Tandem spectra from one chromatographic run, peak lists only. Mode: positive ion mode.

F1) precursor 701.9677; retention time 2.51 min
314.9124 -> I=82
367.9064 -> I=111
367.9412 -> I=115
378.9580 -> I=67
471.7116 -> I=118
479.0922 -> I=77
479.9596 -> I=53
538.9796 -> I=83
575.1807 -> I=74
586.6933 -> I=83
602.0388 -> I=171
622.0305 -> I=209
641.5002 -> I=93
643.8818 -> I=47
644.0099 -> I=999
645.0148 -> I=136
685.9876 -> I=78
693.9736 -> I=61

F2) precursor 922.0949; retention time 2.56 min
186.0801 -> I=43
189.0681 -> I=35
226.0249 -> I=42
241.9019 -> I=47
274.8829 -> I=42
300.0275 -> I=33
301.0719 -> I=999
302.0706 -> I=207
303.0689 -> I=82
359.9435 -> I=48
476.9159 -> I=42
573.4999 -> I=67
706.0155 -> I=59
714.8986 -> I=41
751.7032 -> I=34
793.0283 -> I=52
801.0678 -> I=33
824.6501 -> I=36

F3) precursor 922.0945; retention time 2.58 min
115.0344 -> I=57
188.9152 -> I=54
226.0242 -> I=130
300.1638 -> I=51
301.0724 -> I=999
302.0779 -> I=274
303.0649 -> I=140
317.0570 -> I=58
323.0549 -> I=63
330.0677 -> I=47
495.9987 -> I=52
560.8904 -> I=61
601.1105 -> I=61
684.7459 -> I=49
714.8670 -> I=49
806.3715 -> I=53
809.1390 -> I=99
837.5537 -> I=51

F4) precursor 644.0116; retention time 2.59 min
264.7863 -> I=94
266.9342 -> I=77
268.9287 -> I=99
269.9962 -> I=84
327.9595 -> I=78
351.9171 -> I=92
417.2019 -> I=87
454.0080 -> I=87
455.9778 -> I=73
477.9799 -> I=104
517.9968 -> I=130
562.0280 -> I=99
582.0170 -> I=371
602.0181 -> I=999
603.0427 -> I=185
622.0415 -> I=97
641.0003 -> I=130
644.0126 -> I=930

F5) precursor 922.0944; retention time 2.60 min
260.1210 -> I=69
298.9588 -> I=77
301.0290 -> I=132
301.0718 -> I=999
301.1295 -> I=66
302.0410 -> I=73
302.0720 -> I=112
303.0322 -> I=87
323.0492 -> I=214
450.8360 -> I=74
504.9504 -> I=84
570.9509 -> I=72
579.8786 -> I=116
602.0044 -> I=96
616.9567 -> I=67
644.0159 -> I=83
677.9957 -> I=84
800.8310 -> I=96

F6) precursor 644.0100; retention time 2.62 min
125.9893 -> I=73
186.9613 -> I=95
285.9362 -> I=83
313.9980 -> I=66
388.8406 -> I=81
439.9253 -> I=90
454.0145 -> I=101
477.9953 -> I=73
540.0047 -> I=105
557.9477 -> I=69
562.0068 -> I=69
583.0040 -> I=63
599.9493 -> I=69
602.0194 -> I=710
603.0226 -> I=164
640.0141 -> I=76
641.5053 -> I=63
644.0121 -> I=999

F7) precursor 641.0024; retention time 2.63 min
226.9562 -> I=38
288.9794 -> I=38
315.0190 -> I=52
330.0052 -> I=65
447.9210 -> I=40
456.0005 -> I=54
517.9882 -> I=63
518.8066 -> I=46
525.1422 -> I=40
540.0084 -> I=43
542.0135 -> I=74
582.0071 -> I=71
602.0161 -> I=999
603.0232 -> I=135
604.0405 -> I=57
631.4959 -> I=68
637.9612 -> I=65
641.0060 -> I=123

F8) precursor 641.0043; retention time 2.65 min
208.1360 -> I=65
230.9286 -> I=47
262.9605 -> I=47
331.9446 -> I=50
331.9912 -> I=71
350.9457 -> I=61
499.0216 -> I=52
518.0028 -> I=47
527.9073 -> I=42
540.0233 -> I=89
540.0585 -> I=64
542.0265 -> I=47
602.0209 -> I=999
603.0274 -> I=342
604.0450 -> I=44
619.9673 -> I=44
622.0250 -> I=44
641.0054 -> I=400

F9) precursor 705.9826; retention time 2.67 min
352.8251 -> I=97
353.0085 -> I=92
400.7986 -> I=100
535.9357 -> I=86
537.9862 -> I=103
554.7011 -> I=85
582.0223 -> I=157
602.0225 -> I=645
602.0651 -> I=228
609.0995 -> I=103
611.9685 -> I=92
644.0089 -> I=999
645.0226 -> I=156
656.2018 -> I=88
657.9831 -> I=100
668.0027 -> I=93
685.9825 -> I=170
705.9844 -> I=534

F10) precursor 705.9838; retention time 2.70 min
262.9539 -> I=124
354.8642 -> I=97
534.9698 -> I=241
582.0019 -> I=126
582.7857 -> I=163
602.0160 -> I=422
602.9880 -> I=107
622.0303 -> I=165
624.0162 -> I=210
639.9664 -> I=99
644.0032 -> I=999
646.0081 -> I=132
677.9986 -> I=111
679.8529 -> I=78
685.5500 -> I=113
685.9744 -> I=152
689.9864 -> I=124
705.9772 -> I=849

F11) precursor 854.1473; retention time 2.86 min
187.9955 -> I=147
198.1244 -> I=124
212.8662 -> I=103
233.0748 -> I=98
235.0907 -> I=143
237.0737 -> I=84
334.8798 -> I=75
543.9398 -> I=92
551.7565 -> I=117
614.5807 -> I=78
622.0365 -> I=109
636.0225 -> I=76
644.0121 -> I=999
644.1379 -> I=67
660.2329 -> I=76
674.1216 -> I=76
705.9651 -> I=76
771.9398 -> I=89

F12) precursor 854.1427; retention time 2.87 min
194.8610 -> I=84
233.0207 -> I=113
234.0788 -> I=76
288.9168 -> I=112
294.0351 -> I=91
474.4728 -> I=57
525.9840 -> I=115
592.7642 -> I=111
622.0455 -> I=126
644.0074 -> I=999
645.0173 -> I=56
645.0733 -> I=129
648.4312 -> I=69
654.9431 -> I=109
682.6221 -> I=71
698.8648 -> I=71
699.9802 -> I=64
728.6794 -> I=62

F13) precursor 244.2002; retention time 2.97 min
103.0501 -> I=177
105.0670 -> I=153
119.0646 -> I=184
120.0783 -> I=709
125.0690 -> I=113
126.0796 -> I=175
137.9866 -> I=197
151.8596 -> I=135
153.0623 -> I=109
154.0113 -> I=77
154.0723 -> I=999
172.1079 -> I=124
172.1392 -> I=148
173.1095 -> I=159
200.1003 -> I=310
217.1365 -> I=80
233.9099 -> I=137

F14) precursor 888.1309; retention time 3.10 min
243.1100 -> I=51
267.1096 -> I=463
268.1098 -> I=137
276.9791 -> I=49
342.0186 -> I=54
370.9863 -> I=55
431.4396 -> I=104
480.9558 -> I=58
604.9438 -> I=71
641.3376 -> I=56
644.0087 -> I=999
644.9981 -> I=58
646.0001 -> I=68
659.9773 -> I=51
680.9443 -> I=69
697.2793 -> I=55
830.9951 -> I=51
886.3759 -> I=51

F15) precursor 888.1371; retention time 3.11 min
209.0274 -> I=92
267.1080 -> I=388
268.1084 -> I=129
269.1127 -> I=80
342.8576 -> I=59
504.9200 -> I=76
547.9525 -> I=59
579.8434 -> I=66
622.0536 -> I=65
643.9346 -> I=167
644.0146 -> I=999
645.0060 -> I=196
676.8360 -> I=82
687.2145 -> I=111
715.9521 -> I=84
723.9739 -> I=70
735.6776 -> I=60
804.0338 -> I=64

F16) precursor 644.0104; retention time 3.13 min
102.0890 -> I=65
253.1398 -> I=75
288.9307 -> I=98
291.9335 -> I=66
478.9628 -> I=63
494.7656 -> I=83
518.8986 -> I=95
523.0095 -> I=66
537.9945 -> I=89
540.0105 -> I=74
562.0147 -> I=155
582.0231 -> I=83
599.9872 -> I=74
602.0275 -> I=999
603.0295 -> I=290
619.9478 -> I=62
639.9418 -> I=85
644.0107 -> I=566

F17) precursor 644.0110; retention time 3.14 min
240.9284 -> I=102
301.9344 -> I=118
361.0028 -> I=128
415.8466 -> I=123
421.7706 -> I=181
518.8583 -> I=97
520.0294 -> I=131
522.0094 -> I=117
540.0067 -> I=197
561.0023 -> I=109
582.0157 -> I=110
602.0257 -> I=999
602.9590 -> I=113
603.0266 -> I=149
617.9789 -> I=139
619.9642 -> I=178
637.9863 -> I=172
644.0110 -> I=766

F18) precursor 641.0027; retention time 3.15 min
330.9926 -> I=132
378.8757 -> I=61
396.7911 -> I=60
402.8347 -> I=93
439.0677 -> I=61
474.9509 -> I=59
477.9588 -> I=72
518.0037 -> I=93
519.0062 -> I=61
537.4079 -> I=64
540.0295 -> I=67
542.0026 -> I=75
582.0451 -> I=77
583.0253 -> I=60
602.0207 -> I=999
602.2401 -> I=76
603.0324 -> I=280
630.9965 -> I=62

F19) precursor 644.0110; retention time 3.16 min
191.9526 -> I=72
296.9324 -> I=69
310.9888 -> I=61
334.2012 -> I=71
397.9905 -> I=79
435.9907 -> I=78
455.9996 -> I=103
540.0305 -> I=97
562.0271 -> I=68
582.0100 -> I=122
582.0542 -> I=64
600.7288 -> I=66
602.0232 -> I=999
603.0109 -> I=78
622.0372 -> I=78
637.9767 -> I=71
639.9702 -> I=210
644.0070 -> I=479

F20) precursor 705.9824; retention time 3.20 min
289.9232 -> I=123
306.0767 -> I=137
362.7392 -> I=95
392.8620 -> I=120
398.9631 -> I=97
517.0060 -> I=95
563.2106 -> I=120
575.9619 -> I=112
586.7216 -> I=97
591.1185 -> I=93
598.7032 -> I=95
602.0274 -> I=380
625.6148 -> I=103
639.9557 -> I=93
644.0081 -> I=999
645.0083 -> I=283
685.9786 -> I=143
705.9860 -> I=527

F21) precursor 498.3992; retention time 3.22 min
211.1542 -> I=206
226.1987 -> I=143
229.1157 -> I=110
246.9520 -> I=95
300.9311 -> I=90
303.9562 -> I=86
326.2821 -> I=106
374.9448 -> I=121
408.2248 -> I=133
435.3094 -> I=68
437.3522 -> I=47
453.3365 -> I=999
454.3447 -> I=171
455.0281 -> I=52
457.1701 -> I=58

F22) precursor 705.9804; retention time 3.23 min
233.0721 -> I=141
359.2328 -> I=151
368.8820 -> I=67
437.0303 -> I=97
530.6684 -> I=95
548.9659 -> I=80
582.0137 -> I=130
601.9628 -> I=95
602.0181 -> I=355
603.0090 -> I=108
607.1184 -> I=87
622.0195 -> I=125
644.0087 -> I=999
644.9904 -> I=112
645.0328 -> I=154
657.9539 -> I=177
679.9667 -> I=91
705.9843 -> I=938

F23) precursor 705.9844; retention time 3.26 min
168.0327 -> I=94
368.9209 -> I=102
395.9971 -> I=108
398.0446 -> I=102
415.9747 -> I=116
429.0742 -> I=91
478.1371 -> I=89
493.9540 -> I=194
517.9926 -> I=91
538.9732 -> I=105
565.0220 -> I=136
602.0034 -> I=175
625.9901 -> I=142
639.9582 -> I=97
644.0217 -> I=999
645.0229 -> I=130
657.9848 -> I=130
686.9949 -> I=145

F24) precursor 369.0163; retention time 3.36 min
118.9792 -> I=474
158.0116 -> I=382
160.0900 -> I=372
167.9288 -> I=479
197.9425 -> I=372
226.9177 -> I=377
232.9187 -> I=341
266.9768 -> I=408
271.9395 -> I=999
272.9783 -> I=469
288.9968 -> I=403
307.1267 -> I=433
307.9992 -> I=392
331.1489 -> I=464
334.8623 -> I=347
353.9574 -> I=377
354.9585 -> I=449
355.9418 -> I=341

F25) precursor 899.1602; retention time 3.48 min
218.1141 -> I=999
277.7313 -> I=90
278.1346 -> I=896
279.0734 -> I=111
279.1347 -> I=222
473.8667 -> I=155
519.7205 -> I=190
531.5690 -> I=129
551.0039 -> I=100
576.8696 -> I=87
581.8940 -> I=166
604.5536 -> I=118
626.8358 -> I=89
644.0031 -> I=170
689.7421 -> I=96
709.0399 -> I=96
713.8823 -> I=85
811.8268 -> I=89

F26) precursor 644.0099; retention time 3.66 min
226.0004 -> I=80
371.9559 -> I=87
385.0005 -> I=91
389.9736 -> I=118
494.9822 -> I=96
517.9918 -> I=98
520.0009 -> I=96
532.8182 -> I=75
540.0041 -> I=142
582.0067 -> I=112
601.3217 -> I=101
602.0181 -> I=999
603.0232 -> I=165
617.9294 -> I=121
619.9937 -> I=82
639.9724 -> I=139
641.9764 -> I=76
644.0098 -> I=830

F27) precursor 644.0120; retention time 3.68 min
157.0571 -> I=64
248.9841 -> I=70
301.1432 -> I=66
309.9492 -> I=72
329.9992 -> I=65
341.1898 -> I=86
373.9851 -> I=64
416.9734 -> I=61
464.0051 -> I=67
466.9982 -> I=70
504.9235 -> I=98
519.0107 -> I=58
542.0085 -> I=80
602.0273 -> I=999
603.0366 -> I=103
604.0334 -> I=135
639.9665 -> I=91
644.0087 -> I=944

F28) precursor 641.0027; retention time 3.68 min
195.1251 -> I=109
200.9635 -> I=107
317.9951 -> I=137
375.0059 -> I=93
377.0989 -> I=82
415.0127 -> I=90
457.9842 -> I=89
465.0038 -> I=89
518.0017 -> I=130
536.9417 -> I=85
537.8680 -> I=91
599.9659 -> I=114
602.0311 -> I=999
603.0294 -> I=370
622.0412 -> I=109
631.0292 -> I=120
637.3862 -> I=83
641.0048 -> I=227

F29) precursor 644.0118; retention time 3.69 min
143.9820 -> I=74
248.9826 -> I=67
274.9317 -> I=81
289.9305 -> I=75
435.9863 -> I=66
438.7296 -> I=67
477.9745 -> I=76
540.0100 -> I=68
542.0001 -> I=92
582.0110 -> I=86
595.9671 -> I=120
602.0189 -> I=999
603.0161 -> I=133
619.9580 -> I=82
624.0264 -> I=72
631.0070 -> I=67
640.9957 -> I=77
644.0062 -> I=455

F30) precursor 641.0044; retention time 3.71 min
193.9056 -> I=52
248.9081 -> I=54
311.9333 -> I=70
392.0090 -> I=55
508.6712 -> I=61
523.4903 -> I=69
533.0096 -> I=52
540.0054 -> I=70
541.0196 -> I=76
543.9320 -> I=65
582.0139 -> I=106
582.0630 -> I=103
583.0217 -> I=74
602.0220 -> I=999
603.0259 -> I=331
619.9613 -> I=96
622.0230 -> I=54
641.0004 -> I=181

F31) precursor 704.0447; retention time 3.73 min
111.0795 -> I=122
204.0319 -> I=208
277.9391 -> I=89
297.9701 -> I=146
340.9532 -> I=178
393.0278 -> I=165
455.0094 -> I=117
470.9120 -> I=95
540.0094 -> I=85
579.0225 -> I=100
599.9586 -> I=120
602.0093 -> I=156
639.9724 -> I=137
642.8580 -> I=95
644.0074 -> I=999
645.0222 -> I=310
659.9872 -> I=98
665.9752 -> I=96

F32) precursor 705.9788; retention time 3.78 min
134.9241 -> I=112
168.8604 -> I=195
235.0214 -> I=119
396.7914 -> I=161
435.9707 -> I=130
457.8441 -> I=100
462.6723 -> I=103
516.2376 -> I=96
520.0073 -> I=121
539.9753 -> I=101
556.9007 -> I=90
582.9548 -> I=105
583.0460 -> I=110
602.0255 -> I=362
602.1230 -> I=98
644.0052 -> I=999
687.0001 -> I=136
705.9809 -> I=652

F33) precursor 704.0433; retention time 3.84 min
160.9855 -> I=109
173.0183 -> I=112
305.1258 -> I=113
409.0404 -> I=131
507.8110 -> I=145
582.2386 -> I=105
583.0947 -> I=103
592.8771 -> I=163
601.9265 -> I=133
602.0097 -> I=214
622.0664 -> I=107
643.6859 -> I=105
644.0099 -> I=999
644.1334 -> I=112
645.0199 -> I=154
665.9774 -> I=146
669.9920 -> I=105
685.9645 -> I=103

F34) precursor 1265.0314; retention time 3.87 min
216.9259 -> I=80
512.6799 -> I=86
520.7973 -> I=83
544.9651 -> I=80
578.5862 -> I=115
602.8698 -> I=88
622.0317 -> I=194
643.9377 -> I=96
644.0143 -> I=999
645.0161 -> I=244
811.6579 -> I=126
834.9782 -> I=148
851.6473 -> I=86
864.2179 -> I=151
882.4174 -> I=100
970.5220 -> I=95
1036.6954 -> I=76
1198.6716 -> I=124

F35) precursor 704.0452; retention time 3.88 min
136.9148 -> I=201
186.0274 -> I=117
187.0279 -> I=125
241.0984 -> I=210
254.9997 -> I=115
347.8192 -> I=134
408.9666 -> I=136
482.6913 -> I=123
588.8641 -> I=112
601.9537 -> I=194
602.0190 -> I=229
612.0324 -> I=125
643.9285 -> I=166
644.0028 -> I=999
644.1027 -> I=143
644.9663 -> I=162
645.0237 -> I=404
686.9778 -> I=136

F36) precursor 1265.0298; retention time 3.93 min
327.1748 -> I=134
337.1055 -> I=108
544.8704 -> I=114
546.1042 -> I=111
551.8047 -> I=92
588.7445 -> I=124
620.8397 -> I=82
643.9443 -> I=82
644.0106 -> I=999
645.0084 -> I=366
705.9768 -> I=82
812.8090 -> I=92
896.6125 -> I=126
1093.6321 -> I=93
1097.9359 -> I=92
1118.6932 -> I=92
1184.8855 -> I=92
1225.8567 -> I=82

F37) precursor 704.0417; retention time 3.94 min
213.0874 -> I=132
269.1200 -> I=141
286.1263 -> I=117
291.1175 -> I=126
364.0231 -> I=132
455.0550 -> I=102
495.9404 -> I=108
524.5562 -> I=98
539.9998 -> I=99
555.9685 -> I=123
565.2780 -> I=116
573.0045 -> I=120
602.0250 -> I=286
640.0098 -> I=110
644.0151 -> I=999
644.6834 -> I=152
645.0134 -> I=215
685.9830 -> I=152

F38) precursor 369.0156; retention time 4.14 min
100.9712 -> I=972
167.1049 -> I=550
190.1316 -> I=614
194.1188 -> I=770
199.9635 -> I=687
200.1210 -> I=806
210.1889 -> I=669
211.0614 -> I=605
249.9618 -> I=907
266.9867 -> I=522
269.9395 -> I=834
278.1821 -> I=623
284.2882 -> I=532
289.9864 -> I=578
298.0919 -> I=816
308.9926 -> I=999
323.2093 -> I=724
363.3226 -> I=559

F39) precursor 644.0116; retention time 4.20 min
204.9699 -> I=81
210.8562 -> I=81
245.1018 -> I=123
306.9366 -> I=74
348.1657 -> I=100
351.1721 -> I=91
411.0505 -> I=97
456.0793 -> I=84
521.9946 -> I=79
540.0142 -> I=146
541.0184 -> I=104
541.9941 -> I=82
543.1269 -> I=107
599.9677 -> I=84
602.0293 -> I=799
603.0406 -> I=110
639.9306 -> I=100
644.0203 -> I=999

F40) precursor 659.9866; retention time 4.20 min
117.9949 -> I=129
222.8523 -> I=111
226.1069 -> I=98
248.9462 -> I=119
287.9107 -> I=191
313.2077 -> I=117
316.7916 -> I=111
336.9614 -> I=139
348.9164 -> I=94
362.9590 -> I=103
421.0008 -> I=129
517.9955 -> I=174
582.0361 -> I=84
585.2220 -> I=78
594.8990 -> I=139
602.0166 -> I=999
602.0612 -> I=242
603.0259 -> I=133

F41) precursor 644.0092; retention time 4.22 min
125.0622 -> I=116
125.9867 -> I=103
197.9594 -> I=119
207.9504 -> I=84
227.9543 -> I=111
228.9588 -> I=92
358.9617 -> I=89
361.9597 -> I=95
394.8627 -> I=103
425.0774 -> I=102
519.0059 -> I=88
540.0002 -> I=216
575.9572 -> I=87
582.0155 -> I=135
583.0213 -> I=84
584.0254 -> I=96
602.0157 -> I=999
603.0172 -> I=129

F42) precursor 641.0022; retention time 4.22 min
124.0796 -> I=135
140.0627 -> I=121
160.9218 -> I=118
178.0496 -> I=115
281.0018 -> I=125
299.9880 -> I=134
314.9544 -> I=93
323.1610 -> I=187
365.1915 -> I=116
518.0054 -> I=112
539.9897 -> I=84
559.0724 -> I=144
582.0034 -> I=165
583.0058 -> I=118
602.0242 -> I=999
603.0306 -> I=86
603.1857 -> I=106
640.9969 -> I=105

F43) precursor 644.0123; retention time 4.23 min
107.0818 -> I=157
168.0006 -> I=154
202.8849 -> I=98
254.0721 -> I=114
279.9761 -> I=150
291.0863 -> I=119
350.9478 -> I=111
376.8958 -> I=108
410.0535 -> I=135
412.9516 -> I=90
420.4599 -> I=122
460.9763 -> I=90
470.0213 -> I=115
582.0147 -> I=191
602.0286 -> I=999
619.9020 -> I=95
641.9839 -> I=170
644.0092 -> I=627

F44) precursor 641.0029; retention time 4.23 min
166.0914 -> I=109
250.9382 -> I=54
351.4352 -> I=127
389.7582 -> I=62
391.9679 -> I=109
414.8086 -> I=63
457.9968 -> I=56
472.8883 -> I=59
496.9489 -> I=72
519.0320 -> I=111
577.9922 -> I=79
578.3452 -> I=57
597.9670 -> I=91
601.8980 -> I=83
602.0226 -> I=999
603.0193 -> I=227
619.9720 -> I=74
641.0065 -> I=384

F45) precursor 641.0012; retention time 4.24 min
204.9939 -> I=78
212.9477 -> I=61
224.9337 -> I=61
269.9340 -> I=80
349.3642 -> I=61
366.9616 -> I=52
372.0047 -> I=75
428.9995 -> I=67
456.0342 -> I=72
532.2463 -> I=57
540.0209 -> I=72
581.5186 -> I=61
602.0229 -> I=999
603.0203 -> I=87
604.0327 -> I=76
619.9641 -> I=53
631.0199 -> I=83
637.9723 -> I=53

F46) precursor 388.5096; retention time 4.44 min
135.0806 -> I=999
136.0594 -> I=120
136.0796 -> I=123
149.0294 -> I=112
170.0841 -> I=128
173.0937 -> I=597
174.1039 -> I=205
176.9299 -> I=83
206.1552 -> I=94
207.1329 -> I=86
209.1102 -> I=91
219.1032 -> I=197
253.1370 -> I=155
270.9405 -> I=93
273.9195 -> I=77
312.1495 -> I=69
345.1311 -> I=46
355.0606 -> I=133

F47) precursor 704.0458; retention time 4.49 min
222.1391 -> I=116
268.0396 -> I=112
272.8042 -> I=134
273.1334 -> I=100
345.0176 -> I=112
457.9906 -> I=87
470.1689 -> I=128
519.9205 -> I=128
548.9177 -> I=120
602.0150 -> I=120
614.8083 -> I=130
622.0368 -> I=88
625.0663 -> I=173
643.9146 -> I=130
644.0061 -> I=999
644.9826 -> I=100
645.0171 -> I=102
685.9708 -> I=136

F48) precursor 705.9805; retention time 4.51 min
104.0555 -> I=126
105.0666 -> I=108
173.1021 -> I=156
178.8850 -> I=111
320.7162 -> I=85
353.1469 -> I=100
369.1568 -> I=89
440.8180 -> I=95
472.1736 -> I=93
490.8960 -> I=87
564.0014 -> I=98
575.9589 -> I=111
602.0262 -> I=448
622.0514 -> I=90
640.9251 -> I=95
644.0205 -> I=999
645.0721 -> I=116
645.4440 -> I=130

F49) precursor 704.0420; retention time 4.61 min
159.1001 -> I=213
221.1358 -> I=125
302.8550 -> I=171
303.1166 -> I=192
346.0872 -> I=175
363.0035 -> I=129
415.2437 -> I=106
449.8896 -> I=116
483.2566 -> I=103
535.0406 -> I=103
565.5052 -> I=110
602.0071 -> I=171
604.0465 -> I=133
621.9977 -> I=182
643.9459 -> I=118
644.0157 -> I=999
686.0000 -> I=114
697.9880 -> I=104

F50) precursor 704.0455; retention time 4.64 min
152.8880 -> I=104
176.9382 -> I=90
203.0356 -> I=112
262.8657 -> I=107
267.8664 -> I=104
300.9079 -> I=91
306.0085 -> I=93
368.7375 -> I=94
410.3440 -> I=132
424.8265 -> I=80
443.0700 -> I=84
477.1149 -> I=122
537.2845 -> I=81
602.0222 -> I=246
618.8760 -> I=88
644.0107 -> I=999
645.0182 -> I=202
647.0287 -> I=96

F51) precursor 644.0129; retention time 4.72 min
144.0713 -> I=177
179.9861 -> I=84
214.9976 -> I=96
312.9921 -> I=113
316.9514 -> I=175
501.9615 -> I=109
540.0312 -> I=77
543.2833 -> I=81
551.9924 -> I=74
552.1449 -> I=105
581.9963 -> I=101
582.0248 -> I=101
583.2563 -> I=90
602.0252 -> I=999
603.0143 -> I=246
622.4722 -> I=72
630.2105 -> I=127
644.0053 -> I=736

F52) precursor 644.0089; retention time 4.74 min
159.9522 -> I=137
207.0962 -> I=128
231.1555 -> I=179
287.0199 -> I=158
333.9176 -> I=144
375.0880 -> I=137
400.2776 -> I=119
403.0152 -> I=132
540.0035 -> I=162
540.9553 -> I=132
541.0447 -> I=135
555.9519 -> I=144
562.0151 -> I=225
602.0204 -> I=999
603.0355 -> I=133
640.9869 -> I=130
641.4753 -> I=177
644.0096 -> I=753

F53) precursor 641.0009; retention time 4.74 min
188.9129 -> I=68
278.9062 -> I=67
424.1763 -> I=131
470.7979 -> I=111
486.9637 -> I=94
518.0073 -> I=94
519.0659 -> I=73
519.1043 -> I=110
519.9948 -> I=82
526.2491 -> I=83
549.0089 -> I=96
566.0854 -> I=82
582.0032 -> I=100
583.9902 -> I=88
602.0334 -> I=999
603.0260 -> I=140
639.3778 -> I=125
641.0066 -> I=278

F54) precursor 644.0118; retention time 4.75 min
265.9932 -> I=144
333.9176 -> I=93
350.0570 -> I=105
361.0884 -> I=96
373.9613 -> I=131
435.9672 -> I=116
437.0047 -> I=159
457.0064 -> I=105
501.9882 -> I=209
517.9902 -> I=284
538.0021 -> I=189
539.9888 -> I=108
566.8535 -> I=101
581.9990 -> I=121
602.0148 -> I=493
616.8651 -> I=125
619.9714 -> I=95
644.0135 -> I=999

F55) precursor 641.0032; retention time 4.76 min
220.0208 -> I=79
229.1215 -> I=70
292.9243 -> I=77
300.9084 -> I=85
350.8439 -> I=72
384.9484 -> I=68
391.0463 -> I=61
475.9802 -> I=63
518.0037 -> I=111
540.0025 -> I=76
562.0020 -> I=71
564.9576 -> I=67
582.0447 -> I=98
583.0013 -> I=65
602.0179 -> I=999
603.0199 -> I=238
619.9788 -> I=71
630.9977 -> I=72

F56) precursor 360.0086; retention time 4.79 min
134.0916 -> I=98
162.1267 -> I=999
163.1314 -> I=168
164.0791 -> I=89
180.1441 -> I=82
247.2089 -> I=80
262.8947 -> I=57
302.8321 -> I=57
323.1855 -> I=70

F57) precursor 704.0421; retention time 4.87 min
231.0259 -> I=104
377.0484 -> I=99
400.8482 -> I=115
408.9614 -> I=143
450.7686 -> I=124
498.9194 -> I=92
513.2122 -> I=126
570.7258 -> I=88
580.9789 -> I=83
584.2179 -> I=100
602.0275 -> I=268
602.9852 -> I=89
644.0120 -> I=999
644.3028 -> I=110
684.3327 -> I=84
686.0074 -> I=169
695.9358 -> I=131
696.9717 -> I=120

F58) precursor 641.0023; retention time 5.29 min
168.8680 -> I=76
259.1237 -> I=67
300.9889 -> I=98
311.2484 -> I=117
315.1405 -> I=161
317.0254 -> I=79
326.2935 -> I=146
349.8679 -> I=79
355.8870 -> I=78
409.1426 -> I=78
420.9384 -> I=114
448.6898 -> I=69
500.2130 -> I=79
517.9473 -> I=107
544.1151 -> I=95
588.1930 -> I=102
602.0226 -> I=999
603.0439 -> I=124

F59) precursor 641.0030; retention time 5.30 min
196.9845 -> I=120
242.1620 -> I=144
245.1447 -> I=144
280.9817 -> I=196
312.2564 -> I=243
355.0594 -> I=134
425.0597 -> I=155
429.1810 -> I=198
499.2865 -> I=165
518.0022 -> I=138
538.0652 -> I=148
580.0405 -> I=192
592.9830 -> I=122
602.0228 -> I=999
602.2382 -> I=169
603.0298 -> I=224
606.0364 -> I=134
619.9716 -> I=144

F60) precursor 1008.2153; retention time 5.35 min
329.8677 -> I=107
331.1360 -> I=110
332.1382 -> I=114
444.7494 -> I=89
565.0377 -> I=102
598.8826 -> I=104
622.0226 -> I=999
623.0197 -> I=174
637.6538 -> I=132
695.2390 -> I=104
696.9843 -> I=77
768.0110 -> I=99
831.1708 -> I=84
856.2759 -> I=93
878.6986 -> I=83
884.9919 -> I=111
906.9459 -> I=107
974.5181 -> I=150

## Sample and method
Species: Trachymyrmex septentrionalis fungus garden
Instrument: maXis
Run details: method: C18 UHPLC, maXis Q-TOF ESI; extract: DCM:MeOH 2:1; material: fungus garden
Data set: 20180213 NSF FGA metadata MassIVE
